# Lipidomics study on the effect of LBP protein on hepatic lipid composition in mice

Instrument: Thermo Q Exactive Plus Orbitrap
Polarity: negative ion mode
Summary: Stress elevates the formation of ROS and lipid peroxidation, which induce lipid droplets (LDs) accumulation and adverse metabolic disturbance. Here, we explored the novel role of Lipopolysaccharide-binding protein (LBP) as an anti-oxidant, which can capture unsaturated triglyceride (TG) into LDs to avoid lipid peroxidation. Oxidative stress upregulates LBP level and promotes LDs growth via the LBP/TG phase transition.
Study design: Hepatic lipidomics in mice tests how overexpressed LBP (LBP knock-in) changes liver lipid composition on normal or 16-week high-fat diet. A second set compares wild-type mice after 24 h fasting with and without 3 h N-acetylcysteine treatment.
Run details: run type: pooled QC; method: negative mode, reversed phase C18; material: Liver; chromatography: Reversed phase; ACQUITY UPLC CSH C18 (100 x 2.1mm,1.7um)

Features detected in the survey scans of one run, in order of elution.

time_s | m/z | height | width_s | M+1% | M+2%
155 | 592.834 | 1.0e5 | 29 | - | -
155 | 444.309 | 9.7e4 | 11 | - | -
155 | 602.266 | 7.6e4 | 11 | - | -
157 | 446.903 | 3.6e5 | 29 | 8 | -
157 | 248.959 | 3.1e5 | 34 | - | -
157 | 508.873 | 2.1e5 | 27 | - | -
157 | 462.876 | 1.6e5 | 30 | - | -
157 | 524.846 | 1.5e5 | 25 | - | -
157 | 712.437 | 9.7e4 | 15 | - | -
157 | 294.951 | 9.3e4 | 41 | - | -
157 | 299.917 | 8.0e4 | 44 | - | -
158 | 440.886 | 3.0e5 | 33 | - | -
158 | 762.414 | 2.5e5 | 18 | 34 | -
158 | 463.287 | 2.0e5 | 14 | 25 | -
158 | 576.861 | 1.3e5 | 29 | - | -
158 | 530.863 | 1.2e5 | 25 | - | -
158 | 830.401 | 1.1e5 | 15 | 36 | -
158 | 316.885 | 9.7e4 | 36 | - | -
158 | 598.851 | 7.2e4 | 31 | - | -
160 | 514.890 | 2.4e5 | 27 | - | -
160 | 384.933 | 2.0e5 | 29 | - | -
160 | 452.920 | 1.4e5 | 27 | - | -
161 | 609.355 | 2.2e5 | 16 | 32 | -
161 | 613.332 | 1.4e5 | 16 | 31 | -
161 | 582.878 | 1.2e5 | 23 | - | -
161 | 338.268 | 1.1e5 | 11 | - | -
161 | 563.349 | 9.8e4 | 11 | 43 | -
162 | 489.305 | 2.1e5 | 18 | 33 | -
162 | 492.307 | 1.1e5 | 14 | 27 | -
162 | 754.484 | 9.5e4 | 22 | - | -
162 | 718.426 | 7.7e4 | 12 | - | -
164 | 297.241 | 7.8e5 | 15 | 21 | -
164 | 691.261 | 2.1e5 | 10 | 28 | -
164 | 520.907 | 8.2e4 | 27 | - | -
165 | 247.808 | 2.4e5 | 10 | - | -
165 | 720.442 | 2.1e5 | 19 | - | -
165 | 579.300 | 1.1e5 | 8 | - | -
165 | 249.806 | 9.4e4 | 12 | - | -
166 | 254.915 | 1.1e5 | 27 | - | -
166 | 622.369 | 8.0e4 | 12 | - | -
166 | 368.887 | 7.0e4 | 26 | - | -
168 | 636.383 | 2.2e5 | 12 | 31 | -
168 | 365.229 | 8.9e4 | 14 | - | -
170 | 230.954 | 3.4e5 | 78 | - | -
170 | 840.307 | 2.9e5 | 14 | 36 | -
170 | 902.277 | 2.3e5 | 12 | 38 | -
170 | 210.948 | 2.2e5 | 51 | - | -
170 | 606.375 | 1.4e5 | 22 | - | -
170 | 970.265 | 1.2e5 | 12 | - | -
170 | 788.292 | 1.2e5 | 12 | 52 | -
170 | 762.292 | 1.1e5 | 10 | - | -
170 | 908.293 | 1.0e5 | 14 | - | -
170 | 896.260 | 9.6e4 | 11 | - | -
170 | 627.321 | 9.3e4 | 12 | - | -
170 | 721.446 | 8.5e4 | 19 | - | -
172 | 834.291 | 4.4e5 | 14 | 35 | -
172 | 652.320 | 3.2e5 | 14 | 23 | -
172 | 497.393 | 2.6e5 | 13 | 29 | -
172 | 326.268 | 2.4e5 | 11 | - | -
172 | 720.306 | 2.4e5 | 12 | - | -
172 | 713.281 | 2.2e5 | 11 | - | -
172 | 710.289 | 1.5e5 | 14 | - | -
172 | 228.958 | 1.1e5 | 53 | - | -
172 | 781.268 | 1.1e5 | 11 | - | -
172 | 804.257 | 9.5e4 | 12 | - | -
172 | 297.205 | 7.2e4 | 14 | - | -
172 | 450.297 | 7.0e4 | 5 | - | -
173 | 766.303 | 7.7e5 | 14 | 37 | 8
173 | 1159.706 | 6.5e5 | 10 | 56 | 19
173 | 714.287 | 4.1e5 | 12 | 34 | 23
173 | 620.321 | 3.7e5 | 14 | - | -
173 | 682.339 | 2.3e5 | 12 | 44 | 30
173 | 736.271 | 2.2e5 | 14 | 31 | -
173 | 850.261 | 2.1e5 | 14 | - | -
173 | 560.327 | 2.0e5 | 14 | - | -
173 | 1295.680 | 1.7e5 | 8 | - | -
173 | 568.599 | 1.3e5 | 7 | - | -
173 | 750.326 | 1.2e5 | 15 | - | -
173 | 612.386 | 1.1e5 | 7 | - | -
173 | 628.315 | 1.1e5 | 14 | - | -
173 | 652.379 | 1.0e5 | 29 | - | -
173 | 918.248 | 9.5e4 | 12 | - | -
173 | 778.276 | 9.5e4 | 11 | - | -
175 | 782.274 | 2.5e5 | 12 | - | -
175 | 688.310 | 2.2e5 | 11 | - | -
175 | 277.215 | 2.1e5 | 11 | - | -
175 | 694.304 | 1.6e5 | 14 | - | -
175 | 568.105 | 1.5e5 | 8 | - | -
175 | 1221.675 | 1.4e5 | 8 | 59 | -
175 | 650.265 | 1.2e5 | 11 | - | -
175 | 1289.663 | 1.1e5 | 8 | 87 | -
175 | 722.455 | 1.0e5 | 10 | - | -
175 | 642.358 | 9.5e4 | 12 | - | -
175 | 818.313 | 7.4e4 | 11 | - | -
175 | 402.882 | 7.1e4 | 36 | - | -
176 | 772.320 | 6.8e5 | 14 | 32 | 10
176 | 585.354 | 5.1e5 | 10 | 39 | -
176 | 626.317 | 2.9e5 | 14 | - | -
176 | 1227.692 | 2.5e5 | 11 | 75 | -
176 | 667.399 | 1.2e5 | 22 | - | -
